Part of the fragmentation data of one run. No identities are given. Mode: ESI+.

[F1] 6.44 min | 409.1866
peak m/e RelativeIntensity
1 168.976 62.4
2 177.112 100.0
3 229.042 35.7
4 279.234 58.6
5 310.142 66.9
6 313.110 52.2
7 325.321 60.5
8 337.685 59.9
9 341.913 68.2
10 389.174 28.0
11 390.879 34.4
12 392.041 57.3
13 393.193 43.9
14 407.228 39.5

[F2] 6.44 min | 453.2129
peak m/e RelativeIntensity
1 99.136 92.4
2 135.113 73.5
3 139.048 61.4
4 193.043 75.0
5 225.149 75.0
6 236.095 80.3
7 265.886 87.1
8 303.213 86.4
9 313.222 77.3
10 375.184 87.9
11 386.826 62.1
12 395.284 68.9
13 402.766 97.0
14 450.719 100.0

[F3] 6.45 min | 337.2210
peak m/e RelativeIntensity
1 141.129 32.9
2 179.076 31.5
3 199.060 49.1
4 226.218 100.0
5 258.901 37.4
6 298.155 32.5
7 335.283 38.3

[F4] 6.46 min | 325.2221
peak m/e RelativeIntensity
1 85.100 71.0
2 175.027 43.8
3 175.109 54.3
4 251.847 49.4
5 257.140 33.9
6 265.246 100.0
7 267.266 42.0
8 282.314 51.8
9 285.278 47.5
10 289.160 40.1
11 294.165 25.9
12 315.145 63.0
13 315.908 72.8
14 323.240 38.3

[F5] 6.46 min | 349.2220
peak m/e RelativeIntensity
1 83.085 71.0
2 101.057 86.3
3 220.931 57.2
4 241.941 68.6
5 259.088 61.3
6 266.858 83.0
7 284.859 79.9
8 285.114 69.4
9 299.907 100.0
10 303.979 46.8
11 322.193 59.7
12 326.957 53.2
13 331.220 89.5
14 331.311 54.0

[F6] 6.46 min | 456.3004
peak m/e RelativeIntensity
1 99.078 71.0
2 104.106 81.2
3 139.075 58.0
4 145.018 70.3
5 187.104 65.2
6 227.156 67.4
7 254.877 75.4
8 280.928 75.4
9 325.835 68.8
10 416.248 58.7
11 430.337 63.8
12 430.847 76.8
13 453.307 100.0
14 453.730 60.1

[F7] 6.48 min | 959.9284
peak m/e RelativeIntensity
1 161.116 58.1
2 294.182 100.0
3 417.775 93.6
4 450.380 66.9
5 452.227 57.3
6 465.252 81.5
7 469.198 58.9
8 501.309 66.9
9 555.951 65.3
10 582.679 87.1
11 611.426 65.3
12 615.749 79.1
13 762.357 72.6
14 957.661 72.6

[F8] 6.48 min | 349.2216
peak m/e RelativeIntensity
1 194.930 96.6
2 219.082 100.0
3 243.944 67.5
4 260.913 65.0
5 271.924 77.8
6 272.083 92.3
7 290.909 66.6
8 332.894 47.0
9 347.198 65.0
10 347.288 59.0

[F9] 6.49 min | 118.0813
peak m/e RelativeIntensity
1 118.085 100.0
2 118.140 12.7
3 118.469 4.5
4 118.559 3.4

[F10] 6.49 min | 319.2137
peak m/e RelativeIntensity
1 110.094 53.9
2 205.915 100.0
3 206.906 61.8
4 241.930 33.0
5 254.879 83.5
6 270.916 74.8
7 280.891 48.7
8 286.880 54.8
9 290.904 43.5
10 301.058 53.1
11 301.084 43.5
12 308.912 32.2

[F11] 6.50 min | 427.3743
peak m/e RelativeIntensity
1 305.894 2.2
2 324.326 100.0
3 325.329 27.3
4 399.360 2.3

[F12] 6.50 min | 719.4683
peak m/e RelativeIntensity
1 184.072 100.0
2 240.087 17.5
3 257.165 24.1
4 365.236 15.9
5 428.892 19.9
6 484.763 17.0
7 489.789 17.3
8 547.325 19.9
9 557.797 16.8
10 560.446 20.1
11 625.711 17.3
12 646.675 23.6
13 652.788 17.8
14 677.435 26.4

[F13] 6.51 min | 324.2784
peak m/e RelativeIntensity
1 91.049 80.0
2 115.953 89.0
3 135.117 85.0
4 147.115 100.0
5 212.160 62.0
6 290.200 79.0
7 290.314 40.0
8 296.180 78.0
9 304.178 65.0
10 304.980 61.0
11 306.291 80.0
12 307.262 91.0
13 308.266 66.0
14 322.087 49.0

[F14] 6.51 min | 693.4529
peak m/e RelativeIntensity
1 117.092 100.0
2 157.127 52.3
3 199.147 46.6
4 355.334 48.3
5 369.215 46.6
6 390.167 67.6
7 390.347 46.0
8 416.818 62.5
9 459.517 63.1
10 469.067 59.7
11 578.320 55.1
12 618.257 45.5
13 638.520 44.9
14 669.072 47.2

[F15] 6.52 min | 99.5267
peak m/e RelativeIntensity
1 79.005 34.1
2 88.523 30.0
3 97.027 100.0

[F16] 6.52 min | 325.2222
peak m/e RelativeIntensity
1 125.083 67.2
2 179.178 48.6
3 204.880 51.4
4 223.952 72.1
5 282.054 62.3
6 283.156 44.8
7 289.163 41.5
8 301.168 100.0
9 302.157 35.5
10 304.132 42.6
11 306.279 39.9
12 307.274 52.5
13 309.911 57.4
14 321.199 37.7

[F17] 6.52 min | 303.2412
peak m/e RelativeIntensity
1 97.099 8.4
2 109.103 10.1
3 145.137 9.9
4 154.129 11.9
5 211.205 100.0
6 212.209 9.7
7 229.208 15.4
8 245.093 9.6
9 249.169 9.2
10 254.917 7.1
11 266.147 10.1
12 285.241 82.5
13 286.248 31.2
14 301.160 33.0

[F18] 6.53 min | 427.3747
peak m/e RelativeIntensity
1 85.098 5.4
2 109.100 5.6
3 142.938 10.6
4 293.860 7.0
5 324.324 100.0
6 325.326 32.0
7 325.746 6.1
8 329.215 4.7
9 357.231 4.9
10 386.263 9.3
11 388.961 5.8
12 390.858 5.7
13 409.079 6.4
14 411.437 4.9

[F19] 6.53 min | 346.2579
peak m/e RelativeIntensity
1 109.060 50.9
2 118.057 100.0
3 139.068 70.0
4 175.902 16.4
5 248.944 90.9
6 254.881 61.8
7 272.015 47.3
8 287.169 27.3
9 303.322 73.7
10 326.300 50.9
11 330.847 23.6
12 344.273 67.3

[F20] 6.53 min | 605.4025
peak m/e RelativeIntensity
1 269.188 35.5
2 271.202 29.0
3 297.208 38.2
4 315.217 51.4
5 377.169 40.9
6 378.166 29.0
7 383.190 38.5
8 395.180 100.0
9 396.180 31.4
10 413.190 59.1
11 437.237 31.7
12 525.446 35.1
13 602.412 29.4
14 603.356 40.9

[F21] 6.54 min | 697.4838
peak m/e RelativeIntensity
1 99.084 55.5
2 115.076 25.4
3 117.092 32.7
4 157.120 100.0
5 158.125 26.6
6 215.167 38.4
7 273.206 45.2
8 281.243 23.1
9 317.910 19.7
10 361.197 16.5
11 514.225 26.3
12 590.942 16.5
13 681.402 17.4
14 695.434 25.6

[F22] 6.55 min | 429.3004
peak m/e RelativeIntensity
1 109.099 15.8
2 161.006 11.3
3 226.953 10.3
4 265.255 11.1
5 278.998 12.9
6 297.209 16.1
7 323.096 11.3
8 324.329 100.0
9 325.332 10.5
10 377.179 10.2
11 382.945 12.9
12 399.243 13.8
13 412.166 15.4
14 427.389 23.6

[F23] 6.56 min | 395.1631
peak m/e RelativeIntensity
1 251.162 11.3
2 253.179 18.7
3 269.175 21.1
4 271.197 34.5
5 289.207 57.4
6 290.213 12.7
7 297.208 13.2
8 307.216 33.5
9 315.222 100.0
10 320.194 13.2
11 333.235 28.6
12 362.081 11.4
13 374.153 12.8
14 377.168 22.4

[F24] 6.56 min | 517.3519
peak m/e RelativeIntensity
1 121.098 78.2
2 167.094 57.7
3 229.090 52.6
4 318.215 54.5
5 375.841 50.6
6 390.156 59.0
7 392.348 69.9
8 395.172 100.0
9 396.295 55.8
10 476.822 57.1
11 491.787 67.3
12 508.019 53.8
13 515.300 66.0
14 515.374 87.2

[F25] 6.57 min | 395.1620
peak m/e RelativeIntensity
1 87.043 15.5
2 253.187 15.9
3 269.183 31.5
4 271.196 36.9
5 287.189 16.4
6 289.206 60.4
7 290.205 17.3
8 297.208 34.6
9 315.223 100.0
10 316.219 18.5
11 331.208 17.7
12 333.231 41.8
13 334.234 17.7
14 377.171 26.3

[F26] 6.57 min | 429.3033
peak m/e RelativeIntensity
1 145.098 17.4
2 290.200 18.5
3 315.193 13.6
4 324.324 100.0
5 325.327 70.4
6 331.226 14.4
7 371.220 16.2
8 377.309 13.5
9 383.986 19.2
10 395.174 30.7
11 405.347 18.2
12 411.276 15.8
13 413.173 17.4
14 427.394 18.9

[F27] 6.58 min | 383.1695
peak m/e RelativeIntensity
1 133.082 39.4
2 142.936 100.0
3 206.026 31.5
4 209.152 52.6
5 237.085 42.3
6 245.069 26.3
7 266.835 35.2
8 269.884 45.5
9 289.154 55.9
10 303.223 49.3
11 308.979 29.6
12 324.332 57.7
13 365.187 35.7
14 377.264 27.2

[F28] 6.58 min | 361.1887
peak m/e RelativeIntensity
1 93.067 7.4
2 195.120 12.9
3 241.878 5.0
4 245.906 5.9
5 278.222 6.0
6 281.245 100.0
7 282.242 15.8
8 283.253 6.1
9 284.200 3.9
10 301.098 5.8
11 314.253 8.8
12 315.694 8.0
13 318.139 3.7
14 359.258 6.2

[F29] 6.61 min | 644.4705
peak m/e RelativeIntensity
1 89.067 23.9
2 117.090 16.0
3 133.091 20.1
4 177.111 18.8
5 187.140 16.2
6 192.110 17.1
7 315.231 16.2
8 319.177 18.2
9 459.276 15.8
10 536.812 16.9
11 627.467 100.0
12 628.327 24.1
13 628.470 49.1
14 641.369 15.8

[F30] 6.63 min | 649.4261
peak m/e RelativeIntensity
1 215.142 78.1
2 219.125 66.4
3 335.193 64.8
4 351.251 100.0
5 370.249 82.0
6 379.305 83.6
7 409.194 56.2
8 411.153 66.4
9 440.259 60.1
10 481.247 63.3
11 518.776 72.6
12 583.136 67.2
13 596.692 69.5
14 643.738 60.9

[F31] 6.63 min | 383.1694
peak m/e RelativeIntensity
1 99.114 100.0
2 109.062 88.4
3 142.939 92.9
4 226.997 43.7
5 235.081 68.7
6 247.088 60.7
7 264.901 53.6
8 288.052 97.3
9 321.925 58.0
10 324.322 54.5
11 325.322 57.1
12 341.217 44.6
13 365.230 69.6
14 366.900 94.6

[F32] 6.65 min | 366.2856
peak m/e RelativeIntensity
1 89.059 85.1
2 123.096 57.0
3 175.150 50.4
4 196.130 35.5
5 230.135 76.9
6 251.087 57.8
7 279.037 35.5
8 290.895 42.1
9 296.222 31.4
10 305.245 76.9
11 308.790 26.4
12 329.860 69.4
13 351.222 52.1
14 364.318 100.0

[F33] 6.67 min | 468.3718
peak m/e RelativeIntensity
1 89.051 12.6
2 107.067 10.6
3 133.086 16.9
4 134.091 10.6
5 177.117 24.8
6 201.054 10.3
7 257.249 17.2
8 258.249 12.8
9 357.258 9.7
10 361.273 10.2
11 411.303 10.9
12 451.362 100.0
13 452.366 13.3
14 452.391 18.6

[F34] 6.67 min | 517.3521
peak m/e RelativeIntensity
1 249.150 69.4
2 263.074 41.6
3 277.962 45.5
4 280.165 57.0
5 286.117 44.0
6 323.158 82.8
7 370.047 40.7
8 460.384 48.8
9 465.254 50.7
10 500.302 36.9
11 504.339 54.1
12 507.501 100.0
13 515.257 62.2
14 515.361 95.7

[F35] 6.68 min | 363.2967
peak m/e RelativeIntensity
1 107.067 35.9
2 113.135 16.3
3 133.084 60.2
4 134.089 16.3
5 177.116 34.3
6 178.120 12.1
7 195.121 100.0
8 196.130 17.0
9 257.247 16.9
10 281.245 41.6
11 294.069 17.3
12 300.890 12.8
13 302.095 16.7
14 355.037 17.8

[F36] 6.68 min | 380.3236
peak m/e RelativeIntensity
1 89.066 4.3
2 99.113 4.5
3 133.086 6.8
4 159.102 4.1
5 173.042 4.0
6 177.108 11.2
7 195.124 23.3
8 234.892 5.3
9 238.170 4.9
10 363.312 100.0
11 364.318 6.4
12 364.331 6.4
13 365.321 7.4
14 367.216 3.9

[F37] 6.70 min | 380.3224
peak m/e RelativeIntensity
1 89.059 36.0
2 127.115 39.5
3 133.082 40.3
4 170.198 30.4
5 195.121 23.7
6 254.056 38.7
7 281.295 26.5
8 290.265 45.5
9 297.243 26.5
10 308.324 32.4
11 333.266 28.5
12 339.897 25.7
13 363.313 100.0
14 378.334 26.9

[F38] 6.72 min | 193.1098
peak m/e RelativeIntensity
1 156.966 72.5
2 157.042 63.7
3 174.966 100.0
4 175.988 21.6
5 177.103 79.4

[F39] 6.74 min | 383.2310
peak m/e RelativeIntensity
1 85.061 10.4
2 107.067 100.0
3 108.075 17.2
4 144.095 11.7
5 184.068 6.6
6 187.023 19.0
7 212.055 11.7
8 261.174 12.1
9 265.913 6.7
10 303.288 30.7
11 304.287 11.7
12 344.379 12.5
13 363.371 9.6
14 375.041 17.4

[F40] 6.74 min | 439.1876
peak m/e RelativeIntensity
1 253.185 43.2
2 269.178 53.3
3 287.195 32.6
4 289.207 38.2
5 293.191 21.8
6 315.221 32.0
7 341.240 32.6
8 359.244 31.3
9 360.242 29.8
10 377.251 27.4
11 386.028 24.4
12 421.192 100.0
13 421.346 25.5
14 423.205 22.5

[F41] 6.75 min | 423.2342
peak m/e RelativeIntensity
1 127.025 27.9
2 175.138 25.3
3 180.987 76.0
4 269.174 30.5
5 271.191 27.7
6 277.101 26.1
7 289.204 30.3
8 293.115 35.0
9 325.272 100.0
10 326.304 31.6
11 341.248 36.5
12 363.147 27.1
13 367.185 47.3
14 421.191 39.2

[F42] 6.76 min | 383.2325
peak m/e RelativeIntensity
1 89.062 10.2
2 89.087 6.2
3 107.069 100.0
4 108.071 4.9
5 111.115 4.7
6 181.072 4.4
7 187.025 16.4
8 205.031 4.3
9 303.289 14.1
10 366.445 4.1
11 368.706 4.1
12 373.301 4.2
13 381.145 5.7
14 381.264 4.8

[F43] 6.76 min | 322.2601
peak m/e RelativeIntensity
1 107.065 72.3
2 123.120 59.8
3 149.169 86.6
4 151.116 67.8
5 161.098 100.0
6 218.925 58.1
7 227.099 63.4
8 245.101 49.1
9 305.250 92.0
10 308.908 67.0

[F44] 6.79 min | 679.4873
peak m/e RelativeIntensity
1 133.089 2.9
2 349.198 3.4
3 351.250 100.0
4 352.250 23.5
5 353.249 2.7
6 354.266 3.0
7 379.317 3.4
8 421.146 2.9
9 520.801 3.1
10 629.794 2.6
11 641.148 2.6
12 673.794 2.8
13 677.386 3.4
14 677.481 7.2

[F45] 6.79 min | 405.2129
peak m/e RelativeIntensity
1 325.270 100.0
2 326.273 14.8
3 327.272 2.6
4 344.994 2.1
5 370.838 2.2

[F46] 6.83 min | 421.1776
peak m/e RelativeIntensity
1 251.159 22.9
2 271.194 26.6
3 274.882 24.9
4 284.961 26.6
5 297.210 27.1
6 315.218 81.2
7 325.273 100.0
8 326.264 23.9
9 333.235 27.1
10 341.245 47.8
11 359.185 27.3
12 359.247 60.7
13 368.890 24.9
14 377.265 24.1

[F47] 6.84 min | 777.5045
peak m/e RelativeIntensity
1 109.099 82.4
2 155.084 66.4
3 289.199 61.6
4 387.285 92.8
5 399.257 64.8
6 447.282 81.6
7 459.218 73.6
8 486.218 72.0
9 656.732 77.6
10 690.253 78.4
11 734.479 60.0
12 735.492 100.0
13 775.453 89.6
14 775.536 64.0

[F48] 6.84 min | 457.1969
peak m/e RelativeIntensity
1 147.102 15.6
2 199.055 10.9
3 253.194 11.9
4 271.192 23.1
5 290.225 15.1
6 315.214 14.5
7 334.246 11.2
8 359.253 47.0
9 421.196 53.4
10 439.203 100.0
11 440.207 31.9
12 441.203 34.5
13 442.403 12.7
14 443.732 11.0

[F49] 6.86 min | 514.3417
peak m/e RelativeIntensity
1 102.066 33.2
2 117.091 77.7
3 175.133 58.0
4 233.170 38.5
5 244.165 45.7
6 247.871 32.7
7 273.187 45.0
8 347.183 29.7
9 371.240 30.2
10 389.253 100.0
11 429.280 36.7
12 446.282 31.1
13 447.290 71.9
14 505.327 30.6

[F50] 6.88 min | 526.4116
peak m/e RelativeIntensity
1 89.059 6.2
2 131.089 4.3
3 133.083 10.3
4 177.108 13.0
5 327.201 100.0
6 328.211 13.7
7 329.205 5.2
8 465.220 10.1
9 483.232 4.9
10 509.406 8.9
11 510.403 6.3
12 514.864 5.2
13 523.330 4.6
14 524.355 6.8

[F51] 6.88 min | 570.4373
peak m/e RelativeIntensity
1 99.131 43.0
2 133.082 80.8
3 177.115 42.1
4 215.123 36.2
5 221.135 77.0
6 303.246 37.9
7 313.151 34.9
8 333.848 41.7
9 371.224 100.0
10 372.230 65.5
11 465.221 27.6
12 466.228 29.4
13 513.229 29.4
14 524.346 29.4

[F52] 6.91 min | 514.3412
peak m/e RelativeIntensity
1 81.030 64.0
2 117.090 52.8
3 157.120 29.1
4 175.131 85.7
5 215.142 30.9
6 247.903 30.2
7 303.183 69.8
8 304.198 45.2
9 331.231 28.9
10 371.239 69.8
11 447.284 100.0
12 465.213 40.5
13 505.331 69.3
14 506.337 35.1

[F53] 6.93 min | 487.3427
peak m/e RelativeIntensity
1 251.165 45.4
2 253.183 52.8
3 275.156 33.0
4 289.204 37.7
5 316.378 50.2
6 366.307 33.0
7 378.260 33.4
8 457.314 28.9
9 466.222 100.0
10 467.212 63.7
11 467.368 32.2
12 469.207 35.2
13 485.190 41.4
14 485.236 78.0

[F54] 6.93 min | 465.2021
peak m/e RelativeIntensity
1 251.165 21.6
2 269.178 19.5
3 271.192 29.0
4 287.188 23.1
5 289.202 27.8
6 290.213 16.1
7 333.232 33.0
8 359.243 22.7
9 369.297 100.0
10 370.299 40.9
11 385.262 36.9
12 403.269 60.4
13 404.281 24.3
14 449.256 50.1

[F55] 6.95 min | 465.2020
peak m/e RelativeIntensity
1 251.167 20.5
2 253.178 24.2
3 271.195 67.8
4 289.205 42.0
5 297.208 33.4
6 307.216 25.8
7 315.228 30.4
8 333.229 21.6
9 359.245 39.2
10 369.294 60.6
11 385.266 44.5
12 403.272 100.0
13 404.282 20.3
14 449.254 74.2

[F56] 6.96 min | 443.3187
peak m/e RelativeIntensity
1 133.087 13.8
2 151.095 9.3
3 183.121 6.6
4 199.123 4.7
5 261.141 7.7
6 281.228 4.4
7 346.024 7.3
8 347.319 100.0
9 348.316 21.4
10 364.341 5.5
11 393.299 5.5
12 403.263 4.3
13 408.154 6.1
14 441.289 8.1

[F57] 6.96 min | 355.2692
peak m/e RelativeIntensity
1 135.084 63.9
2 245.106 61.1
3 264.237 44.4
4 268.169 100.0
5 314.308 63.0
6 317.173 67.6
7 319.190 71.3
8 321.213 57.4
9 329.969 73.2
10 335.326 16.7
11 349.294 60.2
12 353.282 98.2
13 353.317 45.4

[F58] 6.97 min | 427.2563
peak m/e RelativeIntensity
1 89.059 6.4
2 97.100 2.4
3 133.086 8.5
4 151.098 29.1
5 221.222 2.1
6 231.051 2.1
7 285.277 3.8
8 347.316 100.0
9 347.362 2.6
10 348.317 18.5
11 388.114 2.0

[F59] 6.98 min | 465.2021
peak m/e RelativeIntensity
1 271.189 14.3
2 287.190 19.9
3 289.203 11.4
4 306.665 8.3
5 333.229 7.4
6 359.245 15.0
7 369.297 100.0
8 370.301 11.1
9 377.253 7.5
10 385.270 13.0
11 403.268 34.6
12 449.252 42.2
13 449.300 11.6
14 450.264 19.4

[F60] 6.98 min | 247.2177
peak m/e RelativeIntensity
1 89.058 7.2
2 103.076 6.7
3 112.081 2.1
4 124.088 2.4
5 229.216 100.0
6 230.220 15.2

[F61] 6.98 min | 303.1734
peak m/e RelativeIntensity
1 86.103 25.7
2 113.063 25.7
3 147.115 18.3
4 207.092 13.6
5 211.202 16.1
6 232.858 22.5
7 257.225 46.9
8 267.172 22.2
9 284.176 20.2
10 285.170 100.0
11 285.204 26.4
12 285.281 11.6
13 286.177 14.3
14 286.194 18.3

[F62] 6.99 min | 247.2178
peak m/e RelativeIntensity
1 85.103 2.5
2 124.085 2.4
3 229.216 100.0
4 229.290 2.1
5 230.221 14.7

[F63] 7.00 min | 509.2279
peak m/e RelativeIntensity
1 253.180 29.7
2 271.191 59.6
3 287.186 28.9
4 288.192 19.0
5 289.207 33.8
6 303.182 32.3
7 315.217 29.8
8 333.231 22.3
9 341.232 18.9
10 359.246 45.6
11 403.272 47.8
12 429.288 53.2
13 447.297 100.0
14 448.301 27.7

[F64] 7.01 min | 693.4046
peak m/e RelativeIntensity
1 87.042 12.7
2 89.062 12.3
3 189.116 9.0
4 195.094 9.2
5 279.128 10.0
6 369.215 11.0
7 465.220 100.0
8 466.224 17.4
9 483.160 10.1
10 483.221 10.3
11 484.241 12.1
12 485.237 13.8
13 599.483 9.8
14 691.471 9.0

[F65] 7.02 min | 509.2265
peak m/e RelativeIntensity
1 233.068 21.5
2 253.183 26.3
3 271.197 30.5
4 287.189 25.5
5 289.205 43.2
6 297.208 29.3
7 315.221 35.9
8 333.233 17.9
9 341.237 16.4
10 359.244 45.2
11 403.268 25.9
12 429.288 52.8
13 447.300 100.0
14 448.305 16.4

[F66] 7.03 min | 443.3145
peak m/e RelativeIntensity
1 101.065 48.4
2 104.928 19.4
3 237.080 46.2
4 285.176 24.7
5 294.931 97.9
6 313.269 100.0
7 342.965 93.5
8 385.230 20.4
9 395.917 39.8
10 399.038 91.4
11 441.294 55.9
12 441.316 60.2

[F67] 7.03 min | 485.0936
peak m/e RelativeIntensity
1 111.113 21.7
2 195.128 18.8
3 199.150 23.1
4 204.181 28.4
5 271.194 19.6
6 305.250 20.6
7 307.213 19.3
8 385.262 23.1
9 391.345 100.0
10 408.379 34.6
11 427.215 19.0
12 465.218 52.8
13 468.290 23.9
14 483.298 22.3

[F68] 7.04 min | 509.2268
peak m/e RelativeIntensity
1 251.166 21.3
2 253.183 34.2
3 254.185 18.3
4 269.178 23.4
5 271.193 37.8
6 289.204 44.7
7 297.205 17.5
8 307.215 30.1
9 315.220 37.3
10 359.244 34.5
11 403.272 52.0
12 404.277 22.2
13 429.290 52.9
14 447.295 100.0

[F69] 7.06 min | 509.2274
peak m/e RelativeIntensity
1 253.186 32.0
2 269.186 22.5
3 271.192 60.8
4 287.185 22.4
5 289.204 38.9
6 297.212 42.0
7 315.220 42.1
8 333.229 28.7
9 377.258 22.5
10 403.270 48.2
11 404.273 21.0
12 429.289 95.6
13 447.300 100.0
14 448.303 47.3

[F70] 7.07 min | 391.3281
peak m/e RelativeIntensity
1 133.089 44.2
2 167.041 32.5
3 177.110 37.9
4 183.027 36.7
5 195.122 100.0
6 253.105 30.8
7 254.251 37.1
8 347.272 22.5
9 350.864 12.5
10 368.199 20.0
11 389.269 23.7

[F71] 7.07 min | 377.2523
peak m/e RelativeIntensity
1 171.123 89.3
2 206.939 17.5
3 226.209 100.0
4 233.062 65.0
5 266.226 50.5
6 270.929 95.1
7 286.807 77.7
8 311.177 65.0
9 332.888 83.5
10 334.263 62.1
11 335.147 92.2
12 375.241 87.4

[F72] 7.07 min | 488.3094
peak m/e RelativeIntensity
1 85.059 14.4
2 107.068 12.8
3 174.073 18.9
4 180.109 11.9
5 183.134 16.2
6 253.141 11.7
7 263.050 11.4
8 376.923 15.2
9 391.340 100.0
10 408.366 14.5
11 408.403 15.5
12 409.326 14.4
13 437.331 12.3
14 468.878 13.1

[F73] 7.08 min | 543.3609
peak m/e RelativeIntensity
1 81.031 24.3
2 115.071 22.4
3 117.090 100.0
4 157.103 23.0
5 175.130 45.1
6 176.132 20.0
7 186.127 27.4
8 233.183 46.4
9 291.212 30.0
10 349.255 25.3
11 389.249 58.3
12 447.288 52.7
13 505.334 31.9
14 507.503 27.2

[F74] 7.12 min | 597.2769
peak m/e RelativeIntensity
1 171.142 19.7
2 207.051 19.7
3 233.065 36.0
4 276.161 20.1
5 297.206 27.9
6 315.224 34.5
7 341.229 21.4
8 358.228 20.7
9 359.254 21.5
10 385.253 30.5
11 473.312 46.9
12 517.339 100.0
13 518.352 34.3
14 595.367 20.2

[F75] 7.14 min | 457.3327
peak m/e RelativeIntensity
1 85.105 75.4
2 89.059 57.4
3 133.084 84.4
4 141.162 91.0
5 164.981 78.7
6 177.087 78.7
7 189.125 64.0
8 205.031 68.8
9 237.222 86.9
10 293.176 80.3
11 295.264 76.2
12 309.253 100.0
13 327.720 83.6
14 437.265 58.2

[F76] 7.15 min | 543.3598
peak m/e RelativeIntensity
1 81.033 34.4
2 117.090 39.7
3 139.105 19.8
4 175.133 24.9
5 186.126 23.3
6 194.116 18.5
7 249.185 18.3
8 291.209 29.3
9 311.192 24.7
10 313.201 20.3
11 331.213 31.0
12 389.247 100.0
13 448.296 24.7
14 505.335 70.7

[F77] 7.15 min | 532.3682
peak m/e RelativeIntensity
1 99.081 16.8
2 117.091 19.1
3 175.132 32.1
4 228.978 14.1
5 230.047 18.6
6 233.174 17.5
7 262.187 20.4
8 273.212 21.6
9 435.369 100.0
10 436.370 19.5
11 452.348 15.9
12 452.393 22.7
13 456.245 16.9
14 529.791 15.7

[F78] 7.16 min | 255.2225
peak m/e RelativeIntensity
1 97.063 24.5
2 109.099 24.3
3 125.098 38.0
4 135.116 31.2
5 141.164 24.7
6 143.104 33.4
7 153.123 33.6
8 157.122 39.4
9 163.148 38.0
10 167.142 21.9
11 199.166 38.9
12 219.210 100.0
13 220.209 32.2
14 237.218 97.8

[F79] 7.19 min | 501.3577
peak m/e RelativeIntensity
1 181.780 55.9
2 197.115 33.5
3 205.085 33.0
4 261.140 34.9
5 311.189 53.9
6 313.271 38.8
7 328.255 46.6
8 329.190 49.0
9 444.246 56.8
10 485.004 42.2
11 496.264 32.0
12 499.280 36.4
13 499.378 100.0
14 499.434 35.5

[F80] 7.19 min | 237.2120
peak m/e RelativeIntensity
1 85.103 12.4
2 95.084 21.6
3 97.098 10.2
4 99.081 9.0
5 109.099 38.8
6 121.099 13.8
7 125.092 8.2
8 135.113 19.3
9 137.180 12.6
10 139.108 9.4
11 153.162 8.6
12 163.147 16.7
13 219.212 100.0
14 220.213 10.8

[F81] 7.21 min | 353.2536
peak m/e RelativeIntensity
1 169.094 31.8
2 175.010 30.4
3 217.033 40.7
4 222.907 31.4
5 225.088 39.9
6 235.050 36.0
7 243.054 35.3
8 291.182 33.9
9 311.184 52.7
10 312.143 36.8
11 325.147 30.4
12 329.202 100.0
13 332.158 37.1
14 349.325 31.8

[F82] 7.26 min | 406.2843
peak m/e RelativeIntensity
1 89.059 7.8
2 96.991 3.5
3 109.098 4.1
4 140.036 100.0
5 140.077 5.3
6 141.038 11.8
7 142.033 3.8
8 162.131 2.9
9 195.122 33.4
10 209.106 3.5
11 211.102 3.3
12 334.138 3.3
13 369.374 3.5
14 371.212 4.5

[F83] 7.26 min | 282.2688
peak m/e RelativeIntensity
1 100.076 78.9
2 209.150 68.9
3 247.242 72.2
4 249.181 100.0

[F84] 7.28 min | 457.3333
peak m/e RelativeIntensity
1 153.083 46.0
2 209.071 69.3
3 233.175 63.3
4 299.181 48.7
5 314.945 81.3
6 365.288 48.0
7 406.294 58.7
8 416.271 67.3
9 416.789 50.7
10 427.730 55.3
11 428.220 72.6
12 441.360 46.0
13 455.335 100.0
14 455.788 62.7

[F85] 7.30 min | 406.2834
peak m/e RelativeIntensity
1 87.044 4.5
2 89.058 4.6
3 140.038 100.0
4 141.041 9.7
5 147.065 7.4
6 171.128 3.8
7 196.138 3.4
8 275.196 3.6
9 277.693 4.8
10 315.290 3.9
11 316.264 4.1
12 338.157 5.0
13 370.995 3.3
14 387.229 4.2

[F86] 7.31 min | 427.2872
peak m/e RelativeIntensity
1 93.070 10.4
2 117.057 9.5
3 162.020 100.0
4 182.112 8.8
5 189.020 11.9
6 241.194 7.5
7 285.279 8.0
8 297.119 9.0
9 322.318 8.4
10 325.328 9.1
11 337.197 16.9
12 338.061 7.4
13 338.838 6.6
14 425.276 8.7

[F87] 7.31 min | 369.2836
peak m/e RelativeIntensity
1 83.086 60.3
2 123.060 38.6
3 131.072 45.0
4 191.012 34.9
5 192.786 30.7
6 211.064 43.9
7 225.235 38.6
8 241.190 31.8
9 267.156 34.4
10 268.263 35.5
11 278.060 42.9
12 293.179 45.5
13 349.195 52.9
14 367.282 100.0

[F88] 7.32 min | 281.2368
peak m/e RelativeIntensity
1 83.083 14.0
2 83.094 14.0
3 95.085 12.2
4 114.088 13.2
5 121.101 12.2
6 125.130 25.3
7 141.126 12.1
8 151.114 15.3
9 165.125 14.5
10 193.158 14.9
11 219.205 12.2
12 240.195 12.9
13 245.225 27.4
14 263.237 100.0

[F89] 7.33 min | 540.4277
peak m/e RelativeIntensity
1 133.090 15.2
2 144.080 10.9
3 177.110 17.9
4 197.226 11.0
5 221.130 20.5
6 265.216 12.4
7 317.198 21.6
8 318.217 11.5
9 329.303 15.4
10 400.352 11.7
11 474.209 11.6
12 497.274 17.5
13 523.417 100.0
14 524.426 42.3

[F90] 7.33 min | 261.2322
peak m/e RelativeIntensity
1 161.059 4.5
2 191.168 34.7
3 193.947 40.0
4 199.175 21.1
5 215.102 34.7
6 217.101 24.1
7 220.904 14.3
8 235.074 30.6
9 238.865 21.5
10 243.227 100.0
11 244.234 52.8
12 253.914 38.5

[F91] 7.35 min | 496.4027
peak m/e RelativeIntensity
1 89.058 15.4
2 133.084 5.7
3 141.161 5.8
4 177.112 13.5
5 239.122 8.6
6 259.173 5.5
7 281.904 5.9
8 338.201 6.5
9 441.216 6.3
10 479.390 100.0
11 479.447 7.0
12 480.397 17.3
13 481.402 5.6
14 494.377 5.5

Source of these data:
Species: Homo sapiens
Mass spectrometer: maXis
Run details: clinical group: healthy; method: C18 reverse phase, ESI positive, maXis; extract: ethanol-water 1:1; material: facial skin swab
Dataset: Shiseido skin samples
